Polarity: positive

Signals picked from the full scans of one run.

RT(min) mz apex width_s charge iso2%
0.38 332.098 1.7e4 2 - -
0.38 568.192 1.7e4 2 - -
0.38 584.166 1.4e4 2 1 12
0.38 204.151 1.2e4 1 - -
0.38 292.108 8.0e3 2 - -
0.38 467.057 5.0e3 2 - -
0.38 487.035 4.5e3 2 - -
0.38 138.055 3.7e3 3 - -
0.38 310.115 3.1e3 2 - -
0.38 274.093 1.3e4 3 1 -
0.38 329.195 1.3e4 2 1 -
0.38 102.091 1.2e4 1 - -
0.38 369.252 1.1e4 2 - -
0.38 298.056 8.3e3 2 - -
0.38 488.272 6.5e3 2 - -
0.38 317.195 5.5e3 2 - -
0.38 450.163 4.5e3 2 - -
0.38 641.107 4.0e3 2 - -
0.38 370.054 3.3e3 3 - -
0.38 357.251 3.2e3 3 - -
0.38 177.007 3.1e3 8 - -
0.39 272.173 1.7e4 1 1 -
0.39 363.190 1.7e4 2 - -
0.39 542.372 1.6e4 1 1 -
0.39 244.168 1.4e4 2 - -
0.39 228.081 1.3e4 2 - -
0.39 263.018 1.0e4 3 - -
0.39 324.056 8.6e3 3 - -
0.39 546.302 8.4e3 2 - -
0.39 374.219 6.8e3 2 - -
0.39 228.978 6.6e3 3 - -
0.39 402.240 6.6e3 2 - -
0.39 627.389 6.2e3 1 - -
0.39 461.273 5.9e3 1 - -
0.39 331.207 4.8e3 2 - -
0.39 344.211 4.7e3 1 - -
0.39 359.204 4.4e3 2 - -
0.39 851.274 4.0e3 2 - -
0.39 429.256 3.9e3 2 - -
0.39 431.241 3.8e3 2 - -
0.39 489.265 3.5e3 2 - -
0.39 388.229 3.4e3 2 - -
0.39 627.216 3.3e3 1 - -
0.39 556.179 3.2e3 1 - -
0.39 803.161 3.1e3 2 - -
0.40 188.128 2.2e4 1 1 -
0.40 277.103 1.6e4 2 - -
0.40 272.176 1.5e4 3 1 -
0.40 112.050 1.5e4 2 - -
0.40 136.062 1.4e4 2 - -
0.40 170.076 1.1e4 2 - -
0.40 386.242 1.1e4 1 - -
0.40 125.070 1.0e4 2 - -
0.40 416.249 9.2e3 1 - -
0.40 346.043 9.2e3 2 - -
0.40 176.039 8.8e3 2 - -
0.40 360.226 8.4e3 1 - -
0.40 484.122 8.1e3 1 1 -
0.40 499.122 7.4e3 1 - -
0.40 541.304 7.0e3 1 - -
0.40 375.224 6.8e3 2 - -
0.40 229.121 6.6e3 2 - -
0.40 483.300 6.5e3 2 - -
0.40 152.056 6.2e3 2 - -
0.40 88.020 5.8e3 2 - -
0.40 139.086 5.7e3 2 - -
0.40 273.657 5.7e3 2 - -
0.40 314.088 5.6e3 3 - -
0.40 430.244 5.1e3 1 - -
0.40 330.061 5.0e3 2 - -
0.40 371.118 4.8e3 2 - -
0.40 187.111 4.8e3 2 - -
0.40 428.291 4.6e3 1 - -
0.40 473.278 4.5e3 1 - -
0.40 418.267 4.4e3 1 - -
0.40 400.234 4.2e3 2 - -
0.40 487.289 4.2e3 2 - -
0.40 303.205 4.1e3 2 - -
0.40 530.300 4.1e3 1 - -
0.40 518.225 3.9e3 1 - -
0.40 353.096 3.7e3 8 2 -
0.40 327.069 3.6e3 2 - -
0.40 362.187 3.6e3 2 - -
0.40 314.196 3.4e3 2 - -
0.40 484.290 3.4e3 1 - -
0.40 486.283 3.3e3 1 - -
0.40 589.270 3.3e3 2 - -
0.40 226.083 3.1e3 2 - -
0.40 192.160 6.9e3 2 - -
0.40 172.134 6.2e3 2 - -
0.41 204.380 2.2e4 2 - -
0.41 405.212 1.7e4 2 - -
0.41 145.050 1.3e4 2 - -
0.41 207.987 3.8e3 9 - -
0.41 234.908 3.2e3 3 - -
0.41 193.931 8.1e3 9 - -
0.42 136.932 2.1e4 9 - -
0.42 161.981 6.4e3 9 - -
0.42 176.123 6.0e3 4 1 -
0.42 316.997 4.5e3 6 - -
